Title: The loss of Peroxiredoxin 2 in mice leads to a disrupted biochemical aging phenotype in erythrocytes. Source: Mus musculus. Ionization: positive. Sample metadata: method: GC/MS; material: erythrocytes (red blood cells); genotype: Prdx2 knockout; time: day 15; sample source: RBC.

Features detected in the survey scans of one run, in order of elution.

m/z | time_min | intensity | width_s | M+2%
71.0 | 4.90 | 6.5e4 | 2 | -
206.3 | 4.90 | 7.1e4 | 3 | -
167.1 | 4.90 | 7.0e4 | 1 | -
195.2 | 4.91 | 2.5e5 | 1 | -
120.2 | 4.91 | 6.6e4 | 2 | -
101.3 | 4.92 | 1.9e5 | 2 | -
149.2 | 4.92 | 1.2e5 | 2 | -
266.8 | 4.92 | 7.1e4 | 1 | -
205.0 | 4.92 | 6.9e4 | 2 | -
67.0 | 4.92 | 6.7e4 | 1 | -
148.1 | 4.93 | 1.7e5 | 3 | -
146.2 | 4.93 | 1.4e5 | 1 | -
176.2 | 4.93 | 9.8e4 | 1 | -
193.1 | 4.93 | 9.2e4 | 3 | -
177.1 | 4.93 | 7.0e4 | 2 | -
225.2 | 4.93 | 6.2e4 | 2 | -
204.3 | 4.93 | 1.5e5 | 1 | -
66.0 | 4.93 | 1.3e5 | 2 | -
132.9 | 4.93 | 8.8e4 | 1 | -
86.2 | 4.93 | 8.4e4 | 3 | -
96.2 | 4.93 | 6.5e4 | 1 | -
99.9 | 4.94 | 1.3e5 | 1 | -
188.4 | 4.94 | 9.3e4 | 3 | -
116.2 | 4.94 | 6.9e4 | 1 | -
205.8 | 4.94 | 6.7e4 | 3 | -
281.2 | 4.95 | 1.6e5 | 2 | -
145.5 | 4.95 | 6.6e4 | 2 | -
133.1 | 5.00 | 8.3e4 | 4 | -
96.9 | 5.00 | 6.5e4 | 2 | -
96.0 | 5.00 | 7.8e4 | 5 | -
103.0 | 5.01 | 6.1e4 | 1 | -
146.0 | 5.02 | 1.1e5 | 4 | -
144.3 | 5.02 | 9.5e4 | 2 | -
203.0 | 5.02 | 8.7e4 | 2 | -
71.1 | 5.02 | 7.1e4 | 4 | -
131.1 | 5.02 | 1.6e5 | 2 | -
59.1 | 5.02 | 1.1e5 | 2 | -
86.2 | 5.02 | 9.9e4 | 2 | -
203.4 | 5.02 | 7.9e4 | 2 | -
144.0 | 5.03 | 1.5e5 | 2 | -
117.1 | 5.03 | 1.0e5 | 1 | -
57.1 | 5.03 | 8.8e4 | 3 | -
206.3 | 5.03 | 7.6e4 | 2 | -
70.1 | 5.03 | 7.2e4 | 3 | -
173.3 | 5.03 | 7.1e4 | 2 | -
132.8 | 5.03 | 6.8e4 | 2 | -
50.4 | 5.03 | 7.8e4 | 1 | -
193.2 | 5.03 | 7.3e4 | 8 | -
357.1 | 5.04 | 8.7e4 | 1 | -
170.1 | 5.04 | 6.0e4 | 3 | -
356.1 | 5.04 | 1.8e5 | 1 | -
266.1 | 5.04 | 9.2e4 | 1 | -
251.0 | 5.04 | 7.0e4 | 3 | -
355.1 | 5.05 | 2.4e5 | 1 | -
190.4 | 5.05 | 6.1e4 | 4 | -
89.1 | 5.05 | 9.2e4 | 1 | -
76.1 | 5.05 | 1.1e5 | 7 | -
283.0 | 5.06 | 6.6e4 | 1 | -
190.0 | 5.06 | 6.5e4 | 2 | -
187.7 | 5.07 | 7.1e4 | 1 | -
55.1 | 5.07 | 6.1e4 | 2 | -
59.1 | 5.09 | 9.8e4 | 4 | -
115.7 | 5.09 | 8.1e4 | 2 | -
116.2 | 5.09 | 2.0e5 | 1 | -
186.4 | 5.09 | 1.6e5 | 1 | -
66.1 | 5.09 | 8.8e4 | 4 | -
209.1 | 5.09 | 8.6e4 | 3 | -
100.2 | 5.10 | 1.6e5 | 2 | -
71.1 | 5.10 | 6.7e4 | 4 | -
190.7 | 5.10 | 7.8e4 | 3 | -
85.3 | 5.10 | 1.7e5 | 2 | -
146.2 | 5.10 | 1.6e5 | 3 | -
58.2 | 5.10 | 1.6e5 | 1 | -
133.2 | 5.10 | 1.2e5 | 2 | -
56.1 | 5.10 | 8.9e4 | 4 | -
192.2 | 5.11 | 1.9e5 | 5 | -
188.2 | 5.11 | 1.5e5 | 4 | -
131.1 | 5.11 | 1.1e5 | 1 | -
84.2 | 5.11 | 6.0e4 | 2 | -
206.5 | 5.11 | 1.7e5 | 2 | -
216.1 | 5.11 | 1.2e5 | 1 | -
132.0 | 5.11 | 8.3e4 | 2 | -
148.1 | 5.12 | 1.6e5 | 3 | -
231.2 | 5.12 | 9.2e4 | 2 | 18
282.1 | 5.12 | 7.7e4 | 2 | -
116.9 | 5.13 | 6.1e4 | 3 | -
149.0 | 5.13 | 9.1e4 | 4 | -
283.1 | 5.13 | 7.4e4 | 1 | -
204.2 | 5.13 | 7.0e4 | 1 | -
189.2 | 5.13 | 6.7e4 | 1 | -
355.2 | 5.14 | 1.3e5 | 1 | -
51.0 | 5.14 | 7.3e4 | 1 | -
55.2 | 5.15 | 8.3e4 | 2 | -
96.2 | 5.15 | 7.5e4 | 3 | -
204.9 | 5.15 | 6.0e4 | 2 | -
120.0 | 5.16 | 8.6e4 | 5 | -
146.4 | 5.18 | 1.4e5 | 2 | -
58.1 | 5.18 | 8.2e4 | 2 | -
66.0 | 5.18 | 7.5e4 | 2 | -
70.2 | 5.18 | 6.9e4 | 2 | -
76.7 | 5.20 | 9.1e4 | 3 | -
68.7 | 5.21 | 1.1e5 | 3 | -
206.1 | 5.21 | 9.8e4 | 2 | -
189.3 | 5.21 | 6.0e4 | 1 | -
188.3 | 5.22 | 9.5e4 | 4 | -
65.8 | 5.22 | 8.9e4 | 3 | -
267.2 | 5.22 | 7.2e4 | 5 | -
193.1 | 5.22 | 8.4e4 | 3 | -
71.7 | 5.22 | 6.9e4 | 2 | -
145.9 | 5.22 | 6.0e4 | 6 | -
192.1 | 5.23 | 2.3e5 | 1 | -
100.0 | 5.23 | 1.2e5 | 1 | -
242.2 | 5.23 | 1.1e5 | 1 | -
170.1 | 5.23 | 7.7e4 | 4 | -
146.5 | 5.24 | 1.5e5 | 2 | -
76.0 | 5.25 | 1.1e5 | 3 | -
96.0 | 5.25 | 7.9e4 | 4 | -
170.2 | 5.25 | 6.0e4 | 1 | -
206.5 | 5.26 | 1.1e5 | 3 | -
66.2 | 5.26 | 6.9e4 | 3 | -
76.2 | 5.27 | 9.4e4 | 2 | -
209.1 | 5.27 | 8.7e4 | 1 | -
179.0 | 5.29 | 6.8e4 | 1 | -
55.2 | 5.29 | 6.9e4 | 2 | -
196.2 | 5.31 | 7.9e4 | 2 | -
72.2 | 5.31 | 2.5e5 | 3 | -
84.2 | 5.31 | 1.6e5 | 1 | -
66.1 | 5.32 | 8.7e4 | 2 | -
56.1 | 5.32 | 7.1e4 | 3 | -
70.0 | 5.32 | 9.8e4 | 2 | -
131.2 | 5.32 | 7.7e4 | 3 | -
188.2 | 5.33 | 2.2e5 | 2 | -
89.1 | 5.33 | 1.6e5 | 1 | -
133.1 | 5.33 | 1.1e5 | 2 | -
79.1 | 5.33 | 1.1e5 | 1 | -
59.1 | 5.33 | 8.7e4 | 3 | -
118.8 | 5.33 | 8.4e4 | 2 | -
64.2 | 5.33 | 6.9e4 | 2 | -
216.2 | 5.33 | 6.5e4 | 1 | -
78.1 | 5.33 | 2.3e5 | 1 | -
51.1 | 5.33 | 2.0e5 | 1 | -
57.1 | 5.33 | 1.4e5 | 1 | -
115.1 | 5.33 | 1.2e5 | 2 | -
103.0 | 5.33 | 8.8e4 | 1 | -
52.2 | 5.33 | 8.5e4 | 2 | -
106.1 | 5.33 | 8.0e4 | 2 | -
63.2 | 5.33 | 8.0e4 | 1 | -
104.1 | 5.33 | 7.7e4 | 2 | -
89.5 | 5.33 | 7.5e4 | 2 | -
221.2 | 5.33 | 7.5e4 | 1 | -
132.7 | 5.33 | 7.3e4 | 3 | -
145.4 | 5.33 | 7.1e4 | 2 | -
145.9 | 5.33 | 7.1e4 | 4 | -
119.4 | 5.33 | 6.2e4 | 2 | -
116.1 | 5.33 | 5.9e4 | 3 | -
146.4 | 5.35 | 1.1e5 | 1 | -
281.5 | 5.35 | 9.1e4 | 2 | -
190.7 | 5.36 | 7.2e4 | 1 | -
96.0 | 5.37 | 8.1e4 | 2 | -
188.3 | 5.38 | 2.1e5 | 2 | -
144.2 | 5.38 | 1.5e5 | 1 | -
145.8 | 5.38 | 1.0e5 | 1 | -
76.0 | 5.38 | 9.4e4 | 3 | -
202.2 | 5.38 | 6.8e4 | 1 | -
206.3 | 5.39 | 9.3e4 | 3 | -
241.2 | 5.40 | 2.4e5 | 1 | -
242.1 | 5.40 | 7.2e4 | 1 | -
163.2 | 5.40 | 6.5e4 | 1 | -
190.7 | 5.40 | 6.2e4 | 2 | -
146.7 | 5.41 | 2.3e5 | 3 | -
267.1 | 5.42 | 6.9e4 | 2 | -
355.2 | 5.42 | 6.0e4 | 2 | -
116.1 | 5.43 | 1.4e5 | 1 | -
261.2 | 5.43 | 1.2e5 | 2 | -
131.2 | 5.43 | 1.0e5 | 2 | -
206.0 | 5.43 | 9.8e4 | 3 | -
115.1 | 5.43 | 8.9e4 | 2 | -
87.1 | 5.43 | 7.8e4 | 2 | -
119.1 | 5.43 | 5.9e4 | 4 | -
148.2 | 5.43 | 2.4e5 | 1 | -
208.1 | 5.43 | 2.4e5 | 2 | -
209.2 | 5.43 | 2.4e5 | 1 | -
191.1 | 5.43 | 2.3e5 | 2 | -
133.0 | 5.43 | 1.9e5 | 1 | -
59.1 | 5.43 | 1.8e5 | 1 | -
232.2 | 5.43 | 1.6e5 | 1 | -
155.0 | 5.43 | 1.6e5 | 1 | -
130.1 | 5.43 | 1.6e5 | 1 | -
338.2 | 5.43 | 1.6e5 | 1 | -
252.1 | 5.43 | 1.3e5 | 1 | 19
188.1 | 5.43 | 1.3e5 | 2 | -
149.1 | 5.43 | 1.2e5 | 2 | -
76.3 | 5.43 | 1.2e5 | 2 | -
174.1 | 5.43 | 1.1e5 | 2 | -
245.1 | 5.43 | 1.0e5 | 1 | -
159.2 | 5.43 | 9.7e4 | 1 | -
100.2 | 5.43 | 9.5e4 | 2 | -
150.2 | 5.43 | 8.5e4 | 2 | -
171.3 | 5.43 | 8.4e4 | 2 | -
145.2 | 5.43 | 8.2e4 | 2 | -
339.8 | 5.43 | 8.1e4 | 2 | -
340.2 | 5.43 | 7.7e4 | 2 | -
160.1 | 5.43 | 7.3e4 | 1 | -
144.3 | 5.43 | 6.1e4 | 2 | -
187.2 | 5.43 | 6.0e4 | 1 | -
168.0 | 5.43 | 2.0e5 | 1 | -
146.1 | 5.43 | 1.7e5 | 1 | -
192.2 | 5.43 | 1.6e5 | 2 | -
189.2 | 5.43 | 1.1e5 | 2 | -
193.2 | 5.43 | 9.8e4 | 2 | -
152.0 | 5.43 | 8.5e4 | 1 | -
190.2 | 5.43 | 7.9e4 | 1 | -
173.1 | 5.43 | 7.5e4 | 1 | -
143.8 | 5.43 | 7.5e4 | 2 | -
298.1 | 5.43 | 7.3e4 | 1 | -
117.1 | 5.43 | 6.9e4 | 2 | -
251.0 | 5.43 | 6.7e4 | 2 | -
99.9 | 5.44 | 1.6e5 | 2 | -
55.2 | 5.44 | 6.6e4 | 4 | -
170.3 | 5.44 | 6.5e4 | 3 | -
280.5 | 5.44 | 5.9e4 | 3 | -
295.1 | 5.44 | 6.0e4 | 2 | -
98.2 | 5.45 | 8.4e4 | 2 | -
96.1 | 5.45 | 7.7e4 | 2 | -
84.1 | 5.46 | 2.3e5 | 2 | -
70.1 | 5.46 | 2.2e5 | 2 | -
125.4 | 5.46 | 1.2e5 | 2 | -
57.2 | 5.46 | 7.0e4 | 1 | -
99.1 | 5.47 | 1.8e5 | 2 | -
58.1 | 5.47 | 2.6e5 | 2 | -
86.2 | 5.47 | 1.3e5 | 1 | -
128.3 | 5.47 | 6.0e4 | 2 | -
206.4 | 5.49 | 7.0e4 | 3 | -
210.5 | 5.49 | 6.8e4 | 1 | -
211.2 | 5.49 | 8.3e4 | 1 | -
281.1 | 5.50 | 1.5e5 | 2 | -
282.2 | 5.50 | 6.6e4 | 1 | -
146.5 | 5.50 | 1.4e5 | 3 | -
58.1 | 5.53 | 1.2e5 | 1 | -
280.9 | 5.53 | 9.7e4 | 2 | -
149.2 | 5.53 | 1.1e5 | 1 | -
176.1 | 5.54 | 6.3e4 | 2 | -
84.1 | 5.54 | 1.8e5 | 1 | -
145.9 | 5.54 | 8.4e4 | 2 | -
113.5 | 5.54 | 6.4e4 | 2 | -
392.1 | 5.55 | 2.4e5 | 1 | 22
131.1 | 5.57 | 1.0e5 | 2 | -
66.0 | 5.57 | 9.2e4 | 5 | -
252.1 | 5.57 | 2.2e5 | 1 | 6
208.1 | 5.57 | 2.1e5 | 2 | -
189.1 | 5.57 | 2.0e5 | 1 | -
71.2 | 5.57 | 1.9e5 | 1 | -
148.1 | 5.57 | 1.6e5 | 3 | -
209.2 | 5.57 | 1.6e5 | 2 | -
76.1 | 5.57 | 1.4e5 | 3 | -
190.1 | 5.57 | 1.2e5 | 2 | -
215.8 | 5.57 | 1.1e5 | 1 | -
232.1 | 5.57 | 1.1e5 | 1 | -
174.2 | 5.57 | 9.8e4 | 1 | -
87.2 | 5.57 | 9.7e4 | 2 | -
247.2 | 5.57 | 9.4e4 | 1 | -
295.2 | 5.57 | 6.8e4 | 1 | -
203.8 | 5.57 | 6.3e4 | 1 | -
117.0 | 5.57 | 6.2e4 | 1 | -
175.1 | 5.57 | 6.1e4 | 1 | -
341.1 | 5.57 | 6.0e4 | 2 | -
188.2 | 5.57 | 2.4e5 | 1 | -
227.2 | 5.57 | 2.1e5 | 1 | 10
206.4 | 5.57 | 1.5e5 | 2 | -
59.0 | 5.57 | 1.5e5 | 2 | -
151.2 | 5.57 | 1.3e5 | 2 | -
58.1 | 5.57 | 1.2e5 | 1 | -
193.1 | 5.57 | 1.2e5 | 2 | -
103.1 | 5.57 | 1.1e5 | 1 | -
149.2 | 5.57 | 1.0e5 | 2 | -
340.1 | 5.57 | 9.5e4 | 1 | -
211.1 | 5.57 | 8.4e4 | 2 | -
119.1 | 5.57 | 6.8e4 | 2 | -
158.1 | 5.57 | 6.6e4 | 1 | -
146.2 | 5.58 | 1.6e5 | 2 | -
133.1 | 5.58 | 1.6e5 | 2 | 29
96.1 | 5.59 | 7.0e4 | 3 | -
198.2 | 5.63 | 2.2e5 | 2 | 12
206.3 | 5.63 | 7.7e4 | 1 | -
193.1 | 5.64 | 1.0e5 | 2 | -
76.1 | 5.64 | 9.0e4 | 2 | -
71.2 | 5.64 | 1.4e5 | 1 | -
220.9 | 5.64 | 1.1e5 | 1 | -
266.1 | 5.64 | 8.5e4 | 1 | -
221.7 | 5.64 | 6.7e4 | 1 | -
146.0 | 5.65 | 2.4e5 | 1 | -
149.2 | 5.65 | 2.1e5 | 1 | -
191.2 | 5.65 | 1.8e5 | 1 | -
177.2 | 5.65 | 1.8e5 | 1 | -
133.1 | 5.65 | 1.7e5 | 1 | -
100.1 | 5.65 | 1.7e5 | 1 | -
58.1 | 5.65 | 1.3e5 | 1 | -
131.1 | 5.65 | 1.1e5 | 2 | -
242.2 | 5.65 | 1.0e5 | 1 | -
132.0 | 5.65 | 9.3e4 | 2 | -
117.0 | 5.65 | 8.7e4 | 2 | -
69.7 | 5.65 | 7.3e4 | 1 | -
78.0 | 5.65 | 7.3e4 | 2 | -
104.0 | 5.65 | 7.1e4 | 2 | -
189.3 | 5.65 | 6.7e4 | 1 | -
267.2 | 5.65 | 6.6e4 | 2 | -
57.2 | 5.65 | 6.4e4 | 3 | -
135.0 | 5.65 | 6.2e4 | 1 | -
119.0 | 5.65 | 5.9e4 | 2 | -
221.2 | 5.65 | 1.5e5 | 1 | 22
59.1 | 5.65 | 1.2e5 | 2 | -
130.7 | 5.65 | 8.2e4 | 3 | -
131.4 | 5.65 | 8.0e4 | 2 | -
150.1 | 5.65 | 7.6e4 | 2 | -
168.2 | 5.65 | 5.9e4 | 1 | -
282.2 | 5.65 | 1.5e5 | 1 | -
150.4 | 5.65 | 6.7e4 | 1 | -
65.9 | 5.65 | 6.6e4 | 3 | -
66.1 | 5.66 | 9.2e4 | 2 | -
146.2 | 5.68 | 1.1e5 | 1 | -
120.0 | 5.68 | 9.3e4 | 2 | -
131.2 | 5.68 | 7.7e4 | 3 | -
95.7 | 5.68 | 6.3e4 | 1 | -
206.3 | 5.69 | 9.7e4 | 4 | -
209.1 | 5.69 | 8.6e4 | 4 | -
281.4 | 5.69 | 6.0e4 | 3 | -
240.2 | 5.69 | 8.4e4 | 1 | -
70.1 | 5.69 | 6.6e4 | 3 | -
71.3 | 5.69 | 6.2e4 | 2 | -
56.1 | 5.70 | 1.7e5 | 2 | -
392.3 | 5.70 | 9.2e4 | 2 | -
188.2 | 5.70 | 8.5e4 | 1 | -
393.1 | 5.70 | 6.1e4 | 1 | -
99.7 | 5.70 | 1.7e5 | 1 | -
282.3 | 5.70 | 7.3e4 | 2 | -
177.1 | 5.70 | 6.8e4 | 1 | -
146.6 | 5.71 | 1.9e5 | 2 | -
72.2 | 5.71 | 1.6e5 | 4 | -
391.9 | 5.71 | 1.2e5 | 1 | -
191.6 | 5.71 | 6.7e4 | 2 | -
96.0 | 5.71 | 8.7e4 | 1 | -
56.1 | 5.73 | 8.3e4 | 3 | -
144.1 | 5.74 | 7.3e4 | 1 | -
191.8 | 5.75 | 9.9e4 | 2 | -
130.1 | 5.75 | 1.4e5 | 1 | -
202.2 | 5.75 | 1.3e5 | 1 | -
174.1 | 5.76 | 1.3e5 | 1 | -
145.4 | 5.76 | 6.8e4 | 2 | -
221.2 | 5.76 | 6.4e4 | 1 | -
198.2 | 5.77 | 1.2e5 | 1 | -
66.1 | 5.77 | 8.1e4 | 2 | -
146.1 | 5.78 | 1.6e5 | 2 | -
69.4 | 5.78 | 5.9e4 | 2 | -
281.2 | 5.78 | 1.3e5 | 3 | -
206.0 | 5.79 | 7.2e4 | 2 | -
120.0 | 5.80 | 6.6e4 | 5 | -
131.1 | 5.80 | 5.9e4 | 2 | -
133.1 | 5.80 | 1.2e5 | 2 | -
209.2 | 5.80 | 1.1e5 | 2 | -
255.1 | 5.80 | 9.6e4 | 2 | -
170.2 | 5.80 | 6.5e4 | 2 | -
56.1 | 5.82 | 7.4e4 | 2 | -
253.2 | 5.82 | 1.1e5 | 1 | -
172.9 | 5.82 | 9.3e4 | 1 | -
100.1 | 5.82 | 6.2e4 | 2 | -
68.6 | 5.84 | 7.3e4 | 2 | -
146.6 | 5.84 | 2.0e5 | 3 | -
206.4 | 5.84 | 8.8e4 | 3 | -
190.5 | 5.84 | 8.9e4 | 1 | -
191.4 | 5.84 | 7.2e4 | 2 | -
132.8 | 5.84 | 6.0e4 | 2 | -
191.1 | 5.85 | 1.2e5 | 2 | -
131.1 | 5.86 | 7.3e4 | 1 | -
72.2 | 5.86 | 1.7e5 | 5 | -
221.0 | 5.87 | 6.6e4 | 2 | -
209.1 | 5.87 | 8.2e4 | 3 | -
188.2 | 5.87 | 6.9e4 | 2 | -
205.3 | 5.88 | 6.1e4 | 1 | -
192.1 | 5.92 | 7.6e4 | 3 | -
188.7 | 5.93 | 7.6e4 | 2 | -
189.2 | 5.94 | 1.0e5 | 2 | -
171.2 | 5.94 | 8.5e4 | 1 | -
96.0 | 5.94 | 8.5e4 | 6 | -
120.2 | 5.98 | 6.3e4 | 2 | -
68.4 | 5.98 | 6.0e4 | 1 | -
188.1 | 5.98 | 2.3e5 | 2 | -
131.1 | 5.99 | 2.1e5 | 2 | -
191.2 | 5.99 | 1.9e5 | 2 | -
99.0 | 5.99 | 1.7e5 | 2 | -
172.1 | 5.99 | 1.6e5 | 1 | -
59.1 | 5.99 | 1.5e5 | 2 | -
57.9 | 5.99 | 9.7e4 | 3 | -
56.0 | 5.99 | 9.5e4 | 1 | -
144.3 | 5.99 | 7.5e4 | 1 | -
115.0 | 5.99 | 5.9e4 | 3 | -
72.1 | 5.99 | 2.3e5 | 3 | -
145.6 | 5.99 | 2.2e5 | 2 | -
173.1 | 5.99 | 1.7e5 | 1 | 12
130.1 | 5.99 | 1.6e5 | 2 | -
70.1 | 5.99 | 1.4e5 | 2 | -
